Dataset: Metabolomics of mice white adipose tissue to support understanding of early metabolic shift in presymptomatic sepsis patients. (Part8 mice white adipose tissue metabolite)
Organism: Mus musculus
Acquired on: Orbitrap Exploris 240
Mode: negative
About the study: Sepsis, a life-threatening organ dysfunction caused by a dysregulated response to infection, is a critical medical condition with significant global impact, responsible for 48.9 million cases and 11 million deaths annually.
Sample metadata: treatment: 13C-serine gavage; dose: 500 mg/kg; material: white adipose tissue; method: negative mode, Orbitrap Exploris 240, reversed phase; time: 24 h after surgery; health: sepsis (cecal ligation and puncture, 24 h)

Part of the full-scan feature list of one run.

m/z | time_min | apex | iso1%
68.996 | 5.44 | 1.1e6 | -
469.959 | 5.44 | 7.2e5 | 15
479.988 | 5.44 | 6.2e5 | 17
434.990 | 5.44 | 5.0e5 | 16
265.119 | 5.44 | 5.0e5 | 12
341.085 | 5.45 | 6.9e6 | 12
160.842 | 5.47 | 4.7e5 | -
279.099 | 5.47 | 4.2e5 | 14
225.897 | 5.49 | 9.4e5 | -
135.902 | 5.49 | 8.2e5 | -
215.868 | 5.49 | 5.7e5 | -
125.873 | 5.49 | 5.1e5 | -
162.839 | 5.49 | 5.0e5 | -
217.866 | 5.49 | 3.7e5 | -
127.870 | 5.49 | 3.4e5 | -
317.044 | 5.51 | 1.5e6 | -
558.161 | 5.51 | 3.8e5 | 22
444.168 | 5.52 | 3.2e6 | 47
490.174 | 5.52 | 1.9e6 | 25
187.942 | 5.52 | 1.8e6 | -
617.298 | 5.52 | 1.1e6 | 30
308.023 | 5.52 | 7.7e5 | 10
297.995 | 5.52 | 4.0e5 | -
435.147 | 5.52 | 3.5e5 | -
241.083 | 5.53 | 1.8e7 | 11
277.060 | 5.53 | 1.2e7 | 11
287.088 | 5.53 | 1.2e7 | 12
112.986 | 5.53 | 8.6e6 | 2
355.076 | 5.53 | 6.2e6 | 13
172.122 | 5.53 | 3.6e6 | 8
231.932 | 5.53 | 2.2e6 | -
513.129 | 5.53 | 1.6e6 | 27
318.052 | 5.53 | 1.4e6 | 12
414.212 | 5.53 | 1.2e6 | 24
304.079 | 5.53 | 1.2e6 | 10
202.079 | 5.53 | 7.8e5 | 17
640.253 | 5.53 | 7.7e5 | 36
662.158 | 5.53 | 5.2e5 | 33
129.019 | 5.53 | 5.0e5 | -
461.220 | 5.53 | 4.9e5 | 19
386.005 | 5.54 | 1.0e6 | 13
375.977 | 5.55 | 7.3e5 | -
436.118 | 5.56 | 1.4e6 | 31
482.124 | 5.56 | 7.1e5 | 20
505.079 | 5.56 | 6.8e5 | 23
89.024 | 5.56 | 4.2e5 | -
428.068 | 5.57 | 3.5e6 | 33
474.073 | 5.57 | 1.5e6 | 23
164.072 | 5.57 | 1.4e6 | 9
68.996 | 5.57 | 1.3e6 | -
310.002 | 5.57 | 9.9e5 | 12
299.973 | 5.57 | 8.0e5 | 12
384.078 | 5.57 | 4.6e5 | -
289.944 | 5.57 | 4.5e5 | 9
601.197 | 5.57 | 4.0e5 | -
308.994 | 5.58 | 1.3e6 | -
265.004 | 5.58 | 4.4e5 | -
542.061 | 5.58 | 3.8e5 | 20
467.933 | 5.58 | 3.5e5 | 29
247.112 | 5.60 | 9.7e5 | 11
357.089 | 5.63 | 1.3e6 | 13
188.986 | 5.64 | 5.9e5 | 5
160.842 | 5.65 | 4.8e5 | -
162.839 | 5.65 | 4.8e5 | -
293.114 | 5.66 | 7.0e5 | 15
279.135 | 5.67 | 6.7e5 | 15
217.119 | 5.70 | 1.6e6 | 11
178.978 | 5.71 | 7.3e5 | -
135.902 | 5.73 | 8.9e5 | 2
244.130 | 5.74 | 8.5e5 | 10
235.926 | 5.75 | 1.3e6 | -
225.897 | 5.75 | 1.0e6 | 3
206.973 | 5.75 | 8.3e5 | -
215.868 | 5.75 | 6.5e5 | -
125.873 | 5.75 | 5.6e5 | 3
217.866 | 5.75 | 4.0e5 | -
218.103 | 5.80 | 1.4e7 | 9
332.096 | 5.80 | 3.3e6 | 11
437.214 | 5.80 | 3.2e6 | 19
306.992 | 5.80 | 1.7e6 | -
258.146 | 5.80 | 1.3e6 | 13
490.126 | 5.80 | 1.3e6 | 33
271.015 | 5.80 | 9.7e5 | -
88.040 | 5.80 | 7.3e5 | -
342.968 | 5.80 | 7.0e5 | -
308.000 | 5.80 | 6.9e5 | 10
308.989 | 5.80 | 5.5e5 | -
343.976 | 5.80 | 5.5e5 | -
526.103 | 5.80 | 4.7e5 | -
344.965 | 5.80 | 4.0e5 | -
317.020 | 5.80 | 3.7e5 | -
345.973 | 5.80 | 3.5e5 | 10
527.110 | 5.80 | 3.5e5 | -
235.109 | 5.81 | 7.5e5 | 15
247.112 | 5.82 | 3.5e5 | -
187.109 | 5.84 | 7.0e5 | 9
215.869 | 5.84 | 5.5e5 | -
221.093 | 5.85 | 5.8e5 | 13
201.124 | 5.86 | 3.2e6 | 9
336.018 | 5.86 | 6.0e5 | -
325.989 | 5.86 | 4.1e5 | -
68.996 | 5.87 | 1.0e6 | -
346.047 | 5.87 | 7.0e5 | 15
233.097 | 5.89 | 3.7e5 | 9
231.135 | 5.90 | 1.6e6 | 11
229.156 | 5.95 | 9.4e5 | 12
172.991 | 5.96 | 1.1e7 | 7
259.130 | 5.99 | 3.2e6 | 13
868.413 | 6.00 | 4.4e5 | 90
245.114 | 6.02 | 9.0e5 | 11
227.104 | 6.02 | 8.4e5 | 11
582.192 | 6.03 | 6.1e5 | 27
68.996 | 6.05 | 1.1e6 | -
233.097 | 6.07 | 9.9e5 | 11
293.151 | 6.07 | 7.6e5 | 16
319.097 | 6.07 | 3.7e5 | 12
703.833 | 6.08 | 1.9e6 | 73
251.104 | 6.08 | 1.5e6 | 13
278.115 | 6.09 | 1.0e6 | 12
330.204 | 6.11 | 5.0e5 | 15
292.130 | 6.11 | 4.2e5 | 15
212.002 | 6.11 | 4.1e5 | 8
229.156 | 6.12 | 2.3e6 | 13
374.078 | 6.12 | 3.9e5 | 21
221.093 | 6.13 | 3.6e5 | -
261.128 | 6.14 | 1.3e6 | 11
68.996 | 6.15 | 1.3e6 | -
875.421 | 6.15 | 3.9e5 | 86
203.082 | 6.16 | 4.7e5 | 10
293.151 | 6.16 | 4.6e5 | -
348.005 | 6.16 | 4.1e5 | -
190.054 | 6.19 | 1.4e6 | 8
265.119 | 6.20 | 2.2e6 | 14
235.109 | 6.20 | 2.1e6 | 12
117.056 | 6.20 | 7.9e5 | -
380.031 | 6.20 | 4.2e5 | 15
392.183 | 6.22 | 6.6e5 | -
405.251 | 6.22 | 4.2e5 | 21
129.056 | 6.22 | 4.0e5 | -
261.128 | 6.25 | 6.4e5 | 11
293.114 | 6.26 | 1.4e6 | 15
279.099 | 6.29 | 4.6e5 | -
301.914 | 6.30 | 5.1e5 | 11
575.756 | 6.30 | 3.4e5 | 48
311.943 | 6.31 | 9.4e5 | 14
372.214 | 6.31 | 4.4e5 | -
229.156 | 6.33 | 1.2e7 | 11
374.078 | 6.33 | 1.9e6 | 16
459.319 | 6.33 | 1.6e6 | 26
364.049 | 6.33 | 1.1e6 | 14
558.236 | 6.33 | 5.8e5 | 28
548.207 | 6.33 | 4.3e5 | 29
267.081 | 6.34 | 4.5e5 | 15
293.151 | 6.34 | 4.1e5 | 19
165.019 | 6.35 | 6.1e5 | 9
263.140 | 6.39 | 8.4e5 | 13
391.116 | 6.42 | 7.8e6 | 14
313.099 | 6.42 | 3.8e6 | 13
340.118 | 6.42 | 2.2e6 | 11
366.011 | 6.42 | 7.1e5 | -
376.040 | 6.42 | 6.2e5 | -
336.106 | 6.42 | 6.1e5 | -
277.123 | 6.43 | 7.5e6 | 13
261.128 | 6.43 | 4.3e5 | -
571.281 | 6.44 | 4.1e5 | -
293.151 | 6.45 | 2.8e6 | 16
862.457 | 6.46 | 1.0e6 | 99
232.119 | 6.46 | 8.7e5 | 10
146.082 | 6.46 | 4.4e5 | -
68.996 | 6.47 | 1.3e6 | -
213.964 | 6.47 | 3.4e5 | -
243.171 | 6.49 | 2.7e6 | 13
388.094 | 6.49 | 4.1e5 | -
261.128 | 6.51 | 2.4e6 | 11
406.051 | 6.51 | 4.4e5 | -
525.276 | 6.52 | 6.0e5 | 28
263.140 | 6.53 | 1.1e7 | 15
527.288 | 6.53 | 2.0e6 | 28
408.063 | 6.53 | 1.3e6 | 19
230.997 | 6.53 | 6.7e5 | -
385.246 | 6.53 | 6.6e5 | 21
398.034 | 6.53 | 6.0e5 | 18
614.316 | 6.53 | 4.5e5 | 29
377.133 | 6.53 | 3.6e5 | -
499.239 | 6.53 | 3.6e5 | 25
295.112 | 6.54 | 9.2e5 | 16
406.198 | 6.55 | 4.2e5 | -
343.199 | 6.56 | 4.1e5 | 17
302.151 | 6.57 | 7.4e5 | 18
330.204 | 6.58 | 7.0e5 | 15
327.135 | 6.60 | 9.4e5 | 18
316.188 | 6.60 | 4.3e5 | -
243.171 | 6.61 | 9.5e6 | 12
187.007 | 6.61 | 1.7e6 | 7
487.350 | 6.61 | 1.7e6 | 26
388.094 | 6.61 | 1.4e6 | 17
300.193 | 6.61 | 1.0e6 | 16
378.065 | 6.61 | 6.1e5 | 17
544.372 | 6.61 | 4.0e5 | -
68.996 | 6.62 | 1.4e6 | -
371.266 | 6.62 | 3.9e5 | 22
391.199 | 6.62 | 3.4e5 | 21
357.214 | 6.65 | 4.1e5 | -
371.230 | 6.66 | 5.5e5 | 16
316.188 | 6.66 | 4.2e5 | 13
326.209 | 6.66 | 3.9e5 | -
485.223 | 6.66 | 3.8e5 | 22
344.183 | 6.67 | 4.1e5 | 21
100.934 | 6.68 | 3.5e5 | -
243.171 | 6.70 | 6.7e6 | 13
487.350 | 6.70 | 1.1e6 | 27
388.094 | 6.70 | 9.5e5 | 16
378.065 | 6.70 | 4.6e5 | -
487.197 | 6.70 | 3.4e5 | -
330.204 | 6.71 | 7.9e5 | 17
295.112 | 6.71 | 7.2e5 | 14
316.167 | 6.74 | 6.1e5 | 17
225.008 | 6.74 | 6.0e5 | -
685.390 | 6.74 | 4.3e5 | 33
341.935 | 6.74 | 3.5e5 | 20
350.172 | 6.75 | 6.5e5 | 18
487.161 | 6.75 | 3.6e5 | 24
277.156 | 6.77 | 4.3e6 | 16
422.078 | 6.77 | 7.4e5 | 21
555.319 | 6.77 | 4.1e5 | -
513.255 | 6.81 | 9.2e5 | 23
435.238 | 6.81 | 6.0e5 | 19
462.257 | 6.81 | 3.7e5 | 21
445.267 | 6.81 | 3.6e5 | 22
399.261 | 6.81 | 3.5e5 | 14
328.224 | 6.82 | 1.4e6 | 15
442.217 | 6.82 | 5.3e5 | 18
316.167 | 6.83 | 3.4e5 | 18
314.209 | 6.84 | 1.1e6 | 15
277.156 | 6.85 | 5.9e6 | 16
422.078 | 6.85 | 9.9e5 | 21
555.319 | 6.85 | 8.6e5 | 33
186.114 | 6.85 | 7.7e5 | 10
412.050 | 6.85 | 4.9e5 | 24
100.934 | 6.85 | 4.6e5 | -
330.204 | 6.90 | 4.3e5 | 16
289.141 | 6.90 | 3.5e5 | -
311.140 | 6.93 | 1.0e6 | 17
516.286 | 6.93 | 4.5e5 | 25
300.193 | 6.93 | 3.7e5 | 15
348.193 | 6.94 | 7.0e5 | 16
316.167 | 6.94 | 4.8e5 | 17
342.240 | 7.00 | 2.2e6 | 17
171.066 | 7.00 | 9.6e5 | 9
100.934 | 7.00 | 5.4e5 | -
456.233 | 7.00 | 4.2e5 | 22
173.082 | 7.02 | 1.1e6 | 8
374.211 | 7.05 | 4.2e5 | 16
557.331 | 7.06 | 6.7e5 | 30
376.224 | 7.07 | 4.0e5 | 25
100.934 | 7.08 | 6.7e5 | -
287.056 | 7.09 | 3.6e5 | 14
261.134 | 7.12 | 5.2e5 | 13
227.093 | 7.12 | 3.7e5 | 11
372.214 | 7.16 | 8.4e5 | 18
498.330 | 7.17 | 4.6e5 | 25
356.255 | 7.17 | 4.2e5 | 21
376.224 | 7.18 | 5.0e5 | 21
100.934 | 7.19 | 7.9e5 | -
239.093 | 7.19 | 4.5e5 | 13
390.240 | 7.21 | 5.9e5 | 23
298.943 | 7.24 | 1.1e7 | 5
138.020 | 7.24 | 1.7e6 | 6
211.098 | 7.24 | 3.7e5 | 12
309.963 | 7.27 | 6.1e5 | 16
611.414 | 7.27 | 4.2e5 | 36
187.098 | 7.29 | 5.6e6 | 9
223.028 | 7.29 | 1.9e6 | -
241.039 | 7.29 | 6.6e5 | -
171.103 | 7.33 | 1.1e6 | 9
717.395 | 7.35 | 3.6e5 | 35
344.219 | 7.38 | 9.1e5 | 17
298.214 | 7.38 | 6.0e5 | 17
253.192 | 7.38 | 3.7e5 | 12
412.207 | 7.39 | 1.1e6 | 19
361.209 | 7.39 | 7.7e5 | 18
334.190 | 7.39 | 4.8e5 | 16
223.028 | 7.40 | 1.4e6 | -
671.436 | 7.40 | 4.7e5 | 31
385.961 | 7.40 | 4.4e5 | 17
241.039 | 7.40 | 3.5e5 | -
739.423 | 7.40 | 3.5e5 | 38
625.430 | 7.42 | 6.3e5 | 34
309.101 | 7.44 | 4.5e5 | -
299.026 | 7.46 | 2.9e6 | -
300.026 | 7.46 | 5.8e5 | -
415.954 | 7.46 | 5.2e5 | 26
431.030 | 7.46 | 5.1e5 | 24
301.023 | 7.46 | 3.8e5 | -
201.113 | 7.50 | 5.9e5 | 10
435.958 | 7.54 | 3.5e5 | -
228.161 | 7.56 | 3.8e5 | 12
291.070 | 7.65 | 4.7e5 | -
100.934 | 7.68 | 1.6e6 | -
215.129 | 7.69 | 4.3e5 | -
373.045 | 7.69 | 3.5e5 | 26
242.176 | 7.73 | 2.6e6 | 14
68.996 | 7.73 | 1.4e6 | -
413.975 | 7.74 | 2.0e6 | 27
297.047 | 7.74 | 1.3e6 | -
403.945 | 7.74 | 4.5e5 | 28
100.934 | 7.76 | 1.6e6 | -
68.996 | 7.77 | 1.5e6 | -
383.982 | 7.84 | 1.4e7 | 23
373.953 | 7.84 | 6.2e6 | 22
68.996 | 7.84 | 1.4e6 | -
396.960 | 7.84 | 1.3e6 | 23
532.039 | 7.84 | 9.6e5 | 48
381.987 | 7.84 | 8.4e5 | 18
451.970 | 7.84 | 5.0e5 | 28
363.925 | 7.84 | 4.2e5 | 20
371.958 | 7.84 | 3.7e5 | 17
100.934 | 7.85 | 1.6e6 | -
443.949 | 7.92 | 4.2e5 | 34
293.176 | 7.98 | 6.1e5 | 19
207.139 | 8.01 | 9.8e5 | 18
429.988 | 8.06 | 7.2e5 | 23
419.959 | 8.06 | 5.4e5 | 22
100.934 | 8.10 | 1.4e6 | -
380.015 | 8.11 | 4.6e5 | -
299.150 | 8.12 | 4.8e5 | -
390.044 | 8.12 | 4.2e5 | -
125.873 | 8.22 | 1.1e6 | 4
100.934 | 8.26 | 1.6e6 | -
68.996 | 8.28 | 1.3e6 | -
458.001 | 8.29 | 6.5e6 | 31
447.972 | 8.29 | 2.5e6 | 28
470.979 | 8.29 | 6.7e5 | 26
394.889 | 8.29 | 5.0e5 | 12
456.006 | 8.29 | 3.8e5 | 32
326.903 | 8.32 | 4.2e5 | -
100.934 | 8.34 | 9.0e5 | -
472.834 | 8.36 | 5.2e5 | -
180.973 | 8.40 | 4.2e5 | -
343.260 | 8.42 | 3.4e5 | 17
100.934 | 8.43 | 1.6e6 | -
326.830 | 8.45 | 3.4e5 | -
239.067 | 8.48 | 3.6e5 | -
225.897 | 8.50 | 2.0e6 | -
125.873 | 8.52 | 1.3e6 | -
265.148 | 8.53 | 4.4e6 | 12
517.968 | 8.53 | 5.5e5 | 38
201.889 | 8.56 | 3.9e5 | -
297.153 | 8.58 | 2.3e6 | 16
135.902 | 8.60 | 2.2e6 | 1
100.934 | 8.60 | 1.6e6 | -
215.868 | 8.60 | 1.4e6 | -
211.918 | 8.60 | 1.2e6 | -
127.870 | 8.60 | 8.9e5 | -
217.866 | 8.60 | 8.8e5 | -
227.894 | 8.60 | 6.7e5 | -
224.896 | 8.60 | 4.8e5 | -
148.879 | 8.60 | 3.8e5 | -
235.926 | 8.62 | 2.1e6 | -
145.931 | 8.62 | 2.1e6 | -
221.947 | 8.62 | 1.5e6 | 5
177.957 | 8.62 | 7.3e5 | -
167.928 | 8.62 | 6.4e5 | -
234.924 | 8.62 | 4.5e5 | -
213.915 | 8.62 | 4.0e5 | -
336.859 | 8.63 | 9.3e5 | 11
258.916 | 8.63 | 4.2e5 | -
68.996 | 8.67 | 1.1e6 | -
180.900 | 8.67 | 4.6e5 | -
192.993 | 8.69 | 3.6e5 | -
206.973 | 8.76 | 1.0e6 | -
100.934 | 8.78 | 2.1e6 | -
144.923 | 8.78 | 5.8e5 | -
173.926 | 8.78 | 4.3e5 | -
556.228 | 8.79 | 2.1e6 | -
546.199 | 8.79 | 8.9e5 | 40
557.234 | 8.80 | 1.4e6 | 26
536.171 | 8.80 | 5.6e5 | -
693.211 | 8.80 | 3.7e5 | 31
579.218 | 8.80 | 3.6e5 | 38
411.305 | 8.81 | 4.9e7 | 26
457.311 | 8.81 | 4.2e7 | 28
525.299 | 8.81 | 4.3e6 | 29
474.301 | 8.81 | 4.1e6 | 29
68.996 | 8.81 | 2.6e6 | -
479.293 | 8.81 | 2.6e6 | 31
202.079 | 8.81 | 1.7e6 | 14
511.230 | 8.81 | 1.5e6 | 34
876.530 | 8.81 | 1.2e6 | 59
547.281 | 8.81 | 8.0e5 | 31
923.544 | 8.81 | 7.2e5 | 60
912.507 | 8.81 | 6.7e5 | 80
625.223 | 8.81 | 6.3e5 | 35
657.161 | 8.81 | 5.0e5 | 41
325.184 | 8.81 | 4.3e5 | -
537.176 | 8.81 | 4.1e5 | -
823.618 | 8.82 | 1.2e7 | 52
447.282 | 8.82 | 4.0e6 | 27
845.600 | 8.82 | 2.7e6 | 48
723.482 | 8.82 | 1.6e6 | 44
